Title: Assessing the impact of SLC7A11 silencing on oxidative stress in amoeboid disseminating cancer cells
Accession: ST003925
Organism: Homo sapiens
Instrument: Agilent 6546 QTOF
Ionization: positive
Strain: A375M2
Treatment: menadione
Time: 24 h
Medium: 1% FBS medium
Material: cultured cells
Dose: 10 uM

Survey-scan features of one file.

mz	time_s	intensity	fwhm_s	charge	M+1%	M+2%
389.169	1103	7.1e3	7	-	-	-
315.154	1103	5.4e3	10	-	-	-
428.370	1104	1.9e4	7	1	26	-
555.386	1104	1.5e4	12	-	-	-
480.341	1104	9.1e3	40	1	37	-
365.190	1104	8.0e3	6	-	-	-
411.355	1105	3.3e4	6	1	31	-
423.195	1105	2.6e4	11	-	-	-
372.344	1105	1.3e4	6	1	40	-
434.336	1105	1.0e4	58	-	-	-
433.336	1105	9.1e3	7	-	-	-
426.355	1105	6.7e3	7	-	-	-
566.317	1106	1.6e4	7	1	35	-
436.339	1106	9.9e3	18	-	-	-
539.242	1106	5.9e3	6	1	30	-
381.179	1107	2.7e4	5	1	28	-
555.365	1107	1.4e4	12	-	-	-
771.452	1107	1.4e4	5	1	51	19
544.335	1107	1.3e4	7	1	38	19
653.357	1107	1.2e4	6	1	37	-
502.323	1107	9.2e3	36	1	41	-
895.580	1107	7.0e3	6	1	53	-
359.197	1108	3.4e4	6	1	24	6
806.564	1108	9.5e3	8	-	-	-
397.155	1109	5.7e3	6	-	-	-
223.110	1110	1.1e4	7	-	-	-
184.205	1111	2.9e4	5	1	17	-
326.699	1111	9.4e3	4	-	-	-
326.678	1111	8.6e3	4	3	47	-
345.182	1112	1.5e4	6	1	26	-
524.270	1112	1.4e4	7	-	-	-
502.289	1112	1.1e4	8	1	30	-
568.335	1112	8.0e3	8	-	-	-
326.722	1112	7.9e3	5	-	-	-
456.318	1112	7.5e3	44	-	-	-
810.595	1112	6.4e3	6	-	-	-
546.252	1112	6.4e3	7	-	-	-
609.330	1113	2.1e4	7	1	41	11
590.318	1113	7.2e3	9	1	46	-
167.032	1115	2.3e4	65	-	-	-
495.215	1115	7.1e3	5	-	-	-
530.354	1115	6.6e3	30	1	50	-
569.378	1115	6.1e3	10	-	-	-
481.251	1116	1.9e4	72	-	-	-
416.272	1116	1.4e4	58	-	-	-
508.372	1116	6.9e3	32	-	-	-
228.046	1116	5.4e3	6	-	-	-
550.286	1117	1.9e4	8	1	36	-
528.304	1117	1.6e4	7	1	31	-
572.269	1117	1.0e4	7	1	36	-
353.133	1117	9.7e3	7	1	36	-
599.234	1117	7.1e3	6	-	-	-
354.282	1117	6.9e3	6	-	-	-
387.286	1117	6.0e3	6	-	-	-
806.548	1118	2.2e4	29	1	24	-
573.166	1118	6.7e3	5	1	36	-
393.288	1118	6.0e3	58	-	-	-
945.667	1118	5.4e3	18	-	-	-
436.339	1119	1.3e4	36	-	-	-
479.200	1119	6.4e3	6	-	-	-
149.030	1120	1.6e4	64	-	-	-
209.152	1120	1.2e4	7	1	21	-
482.253	1120	7.2e3	58	-	-	-
943.657	1121	2.1e4	41	-	-	-
416.370	1121	1.1e4	5	1	17	-
556.383	1121	5.3e3	15	-	-	-
440.406	1122	2.7e4	6	1	34	-
279.157	1122	2.4e4	62	1	22	-
309.324	1122	5.7e3	6	-	-	-
311.310	1122	5.6e3	47	-	-	-
121.038	1122	5.6e3	44	-	-	-
302.142	1123	1.1e4	28	1	33	-
226.949	1124	8.9e3	122	-	-	-
544.335	1124	7.2e3	9	1	32	-
387.269	1124	5.8e3	7	-	-	-
566.317	1125	9.6e3	8	1	46	-
189.014	1125	6.1e3	50	-	-	-
299.216	1125	5.5e3	8	-	-	-
381.143	1127	1.5e4	7	1	24	-
392.284	1128	2.7e4	58	-	-	-
247.071	1128	1.5e4	7	1	25	-
897.523	1128	1.4e4	7	1	49	29
261.086	1128	7.0e3	5	-	-	-
343.130	1128	6.3e3	6	-	-	-
780.544	1128	5.5e3	50	-	-	-
365.263	1128	5.4e3	28	-	-	-
879.513	1129	3.2e4	6	1	54	27
755.385	1129	1.7e4	7	1	53	-
381.086	1129	1.5e4	7	1	30	-
105.032	1129	1.4e4	6	-	-	-
895.504	1129	6.0e3	6	1	48	-
399.096	1129	6.0e3	5	-	-	-
340.391	1130	1.5e4	5	-	-	-
221.094	1130	6.9e3	6	-	-	-
381.106	1130	5.9e3	6	-	-	-
324.372	1130	5.5e3	10	-	-	-
397.137	1131	1.3e4	6	1	28	-
757.400	1131	1.2e4	6	1	56	-
581.252	1131	8.7e3	6	-	-	-
413.239	1131	8.1e3	14	-	-	-
592.332	1131	7.1e3	7	-	-	-
556.386	1131	6.4e3	14	1	31	-
333.313	1131	6.4e3	48	-	-	-
367.126	1132	2.7e4	6	1	28	-
1051.527	1132	6.3e3	7	1	94	35
556.371	1132	5.7e3	13	-	-	-
413.190	1133	2.7e4	6	1	27	-
542.317	1133	7.0e3	9	-	-	-
927.400	1133	6.2e3	6	1	54	-
550.286	1134	8.0e3	7	1	27	-
369.381	1134	7.5e3	20	1	30	-
520.335	1134	7.1e3	10	1	36	-
528.304	1134	6.3e3	6	-	-	-
147.079	1135	3.1e4	6	1	12	-
761.388	1135	2.7e4	6	1	63	21
885.516	1135	2.0e4	6	1	69	25
576.265	1135	1.7e4	6	1	42	-
554.283	1135	1.4e4	7	1	42	-
598.247	1135	9.7e3	6	1	40	-
547.246	1135	6.7e3	5	-	-	-
519.345	1135	5.4e3	8	-	-	-
347.180	1136	2.0e4	6	1	25	-
268.298	1136	9.8e3	4	-	-	-
119.084	1136	9.7e3	6	-	-	-
498.303	1138	1.1e4	6	1	26	-
504.277	1138	7.4e3	6	1	31	-
806.564	1138	7.2e3	10	-	-	-
251.123	1138	5.3e3	7	-	-	-
540.421	1139	3.0e4	4	1	31	-
475.321	1139	1.5e4	10	1	35	-
457.150	1139	9.5e3	6	-	-	-
556.381	1139	6.6e3	10	-	-	-
437.211	1139	6.6e3	11	-	-	-
435.168	1139	6.5e3	6	-	-	-
311.291	1141	1.1e4	6	-	-	-
556.452	1142	9.6e3	6	-	-	-
673.315	1142	7.4e3	7	-	-	-
426.339	1142	6.2e3	8	-	-	-
428.369	1142	6.2e3	12	-	-	-
651.334	1142	6.1e3	7	1	50	-
200.199	1142	5.4e3	9	-	-	-
382.313	1143	5.4e3	7	-	-	-
472.226	1144	6.0e3	6	-	-	-
409.234	1144	5.9e3	7	-	-	-
241.175	1144	5.8e3	7	-	-	-
354.406	1145	1.5e4	5	1	33	-
299.217	1146	2.7e4	8	1	19	-
255.191	1146	6.4e3	8	-	-	-
556.366	1146	6.4e3	7	-	-	-
534.435	1146	5.7e3	21	-	-	-
530.283	1147	2.8e4	7	1	31	-
574.247	1147	1.6e4	7	1	32	-
388.379	1147	9.1e3	17	-	-	-
389.266	1147	8.6e3	5	-	-	-
351.175	1148	1.6e4	15	1	23	-
439.227	1148	1.3e4	17	1	28	-
513.339	1148	9.9e3	18	-	-	-
367.149	1148	6.3e3	59	-	-	-
400.375	1149	3.3e4	5	1	24	-
618.311	1149	1.3e4	8	1	50	-
596.330	1149	7.6e3	8	1	51	-
491.357	1150	8.1e3	18	-	-	-
592.334	1151	7.6e3	9	1	44	-
465.242	1153	6.8e3	6	-	-	-
319.222	1154	1.7e4	8	1	31	-
649.317	1154	1.6e4	7	1	35	22
627.335	1154	1.3e4	7	1	41	-
497.218	1154	1.0e4	6	-	-	-
671.299	1154	1.0e4	8	1	45	-
843.362	1155	7.5e3	8	1	50	-
245.151	1155	7.5e3	20	-	-	-
881.364	1155	5.5e3	8	1	47	-
641.309	1156	2.6e4	15	1	39	11
451.227	1156	1.9e4	6	1	31	-
735.438	1156	7.2e3	7	1	44	-
213.126	1158	2.2e4	5	1	25	-
241.120	1158	2.1e4	6	1	21	-
717.428	1158	1.1e4	7	1	59	-
837.340	1158	7.5e3	7	-	-	-
273.146	1159	1.7e4	8	-	-	-
468.438	1159	1.3e4	5	-	-	-
381.144	1159	8.4e3	10	1	33	-
157.100	1159	6.4e3	6	-	-	-
185.131	1159	5.8e3	7	-	-	-
253.262	1159	5.3e3	57	-	-	-
209.094	1160	2.2e4	6	1	18	-
741.406	1160	1.3e4	6	1	41	-
243.133	1160	9.3e3	8	-	-	-
373.213	1161	9.9e3	7	-	-	-
504.302	1161	5.9e3	23	-	-	-
793.313	1162	7.9e3	6	-	-	-
315.154	1162	6.6e3	7	-	-	-
343.128	1162	6.5e3	13	-	-	-
508.336	1162	6.3e3	10	-	-	-
199.110	1163	1.7e4	7	-	-	-
143.084	1163	1.3e4	12	-	-	-
305.172	1163	1.2e4	12	-	-	-
128.061	1163	7.5e3	12	-	-	-
530.318	1163	5.7e3	12	-	-	-
282.277	1164	1.5e4	32	-	-	-
227.105	1164	1.1e4	6	-	-	-
291.191	1164	6.0e3	5	-	-	-
594.312	1165	2.0e4	9	1	42	-
259.130	1165	5.9e3	10	-	-	-
171.115	1165	5.6e3	11	-	-	-
406.254	1165	5.5e3	9	-	-	-
413.189	1165	5.4e3	14	-	-	-
572.330	1166	1.9e4	9	1	32	-
578.281	1166	1.9e4	7	1	44	-
556.299	1166	1.8e4	7	1	39	-
415.206	1166	1.1e4	10	1	38	-
600.262	1166	9.4e3	7	-	-	-
419.200	1166	8.3e3	11	-	-	-
557.295	1166	6.5e3	7	-	-	-
482.320	1166	6.4e3	20	1	43	-
415.281	1166	6.0e3	9	-	-	-
435.195	1166	5.5e3	6	-	-	-
584.483	1167	1.3e4	6	-	-	-
477.206	1167	5.8e3	4	-	-	-
564.334	1168	1.1e4	12	1	39	-
495.296	1169	1.1e4	28	-	-	-
189.126	1169	9.7e3	7	-	-	-
455.156	1169	9.2e3	6	-	-	-
249.183	1170	2.1e4	6	-	-	-
493.237	1170	1.9e4	7	1	33	-
352.243	1171	1.7e4	7	1	27	-
406.326	1171	6.8e3	41	-	-	-
653.351	1172	9.2e3	7	1	45	-
675.332	1173	8.9e3	7	1	41	-
318.238	1173	5.5e3	12	-	-	-
419.180	1174	1.1e4	6	-	-	-
577.200	1175	7.7e3	6	-	-	-
556.271	1175	7.6e3	7	-	-	-
598.292	1175	6.7e3	5	-	-	-
340.391	1176	3.2e4	7	1	29	-
315.133	1176	2.2e4	8	1	28	-
277.177	1176	1.6e4	9	-	-	-
575.330	1176	1.2e4	5	1	39	-
471.289	1176	1.0e4	8	1	31	-
322.236	1176	7.5e3	8	-	-	-
175.110	1176	6.1e3	7	-	-	-
278.181	1176	5.5e3	8	-	-	-
706.531	1176	5.4e3	25	1	64	-
161.095	1177	3.0e4	7	1	18	-
294.204	1177	2.8e4	8	1	25	-
203.105	1177	2.2e4	7	1	19	-
235.131	1177	1.7e4	9	1	22	-
435.195	1177	1.3e4	6	1	38	-
179.105	1177	8.1e3	8	-	-	-
595.238	1177	6.9e3	7	-	-	-
927.383	1177	5.6e3	7	1	53	-
749.287	1177	5.3e3	5	-	-	-
813.560	1178	8.7e3	10	1	75	-
367.164	1178	5.8e3	13	-	-	-
575.212	1178	5.4e3	5	-	-	-
845.516	1178	5.4e3	5	1	54	-
607.238	1179	3.3e4	6	1	41	-
476.271	1179	6.9e3	8	1	50	-
781.548	1179	6.3e3	27	-	-	-
460.411	1180	6.8e3	6	-	-	-
773.358	1180	5.7e3	5	-	-	-
454.289	1181	6.7e3	8	1	44	-
571.217	1181	6.3e3	6	-	-	-
1070.806	1181	6.3e3	17	-	-	-
1055.804	1181	6.3e3	11	-	-	-
568.453	1182	2.2e4	4	1	44	-
451.226	1182	9.5e3	17	-	-	-
365.112	1182	8.1e3	6	-	-	-
801.492	1182	7.5e3	7	1	49	-
1051.855	1182	6.4e3	4	-	-	-
734.560	1182	6.3e3	41	-	-	-
879.522	1182	5.6e3	10	-	-	-
382.147	1182	5.3e3	8	-	-	-
558.269	1183	6.5e3	5	-	-	-
701.312	1184	1.6e4	7	1	38	-
757.465	1184	1.2e4	7	1	45	-
897.604	1184	8.3e3	14	1	60	-
723.292	1184	6.6e3	6	-	-	-
752.511	1184	5.9e3	8	-	-	-
679.330	1185	1.5e4	7	1	40	-
452.517	1185	5.3e3	4	-	-	-
479.258	1186	2.4e4	6	1	33	-
416.261	1186	1.4e4	5	-	-	-
530.420	1186	9.1e3	4	-	-	-
458.282	1186	9.1e3	6	-	-	-
399.235	1187	1.8e4	6	1	32	-
437.190	1187	1.7e4	6	-	-	-
496.336	1187	1.4e4	16	-	-	-
262.141	1187	6.1e3	5	-	-	-
497.211	1188	2.5e4	5	1	29	-
713.439	1188	1.7e4	6	1	39	-
518.318	1188	1.3e4	16	-	-	-
467.223	1188	9.7e3	6	-	-	-
565.294	1188	8.1e3	6	1	41	-
552.302	1188	5.7e3	10	1	51	-
432.270	1188	5.3e3	5	-	-	-
395.203	1189	3.4e4	6	1	23	-
1019.603	1189	2.4e4	6	1	65	31
526.272	1189	1.7e4	6	1	33	-
225.110	1189	1.2e4	6	-	-	-
512.281	1189	1.0e4	6	1	39	-
955.423	1189	8.7e3	4	-	-	-
530.319	1189	7.6e3	8	1	36	-
272.108	1189	5.3e3	6	-	-	-
425.334	1190	5.8e3	6	-	-	-
669.414	1191	2.1e4	6	-	-	-
565.228	1191	1.4e4	9	1	33	-
293.172	1191	1.2e4	6	-	-	-
519.409	1191	1.1e4	5	-	-	-
480.401	1191	7.9e3	5	-	-	-
664.457	1191	7.4e3	6	1	58	-
665.441	1191	5.6e3	6	-	-	-
1200.842	1192	5.7e3	17	-	-	-
593.289	1193	1.5e4	6	1	40	-
625.388	1194	2.3e4	6	1	44	-
691.324	1194	1.0e4	6	-	-	-
621.414	1194	7.6e3	7	-	-	-
399.247	1194	6.3e3	5	-	-	-
511.191	1195	1.5e4	6	1	26	-
529.424	1195	1.4e4	4	1	42	-
445.253	1195	1.4e4	7	1	35	-
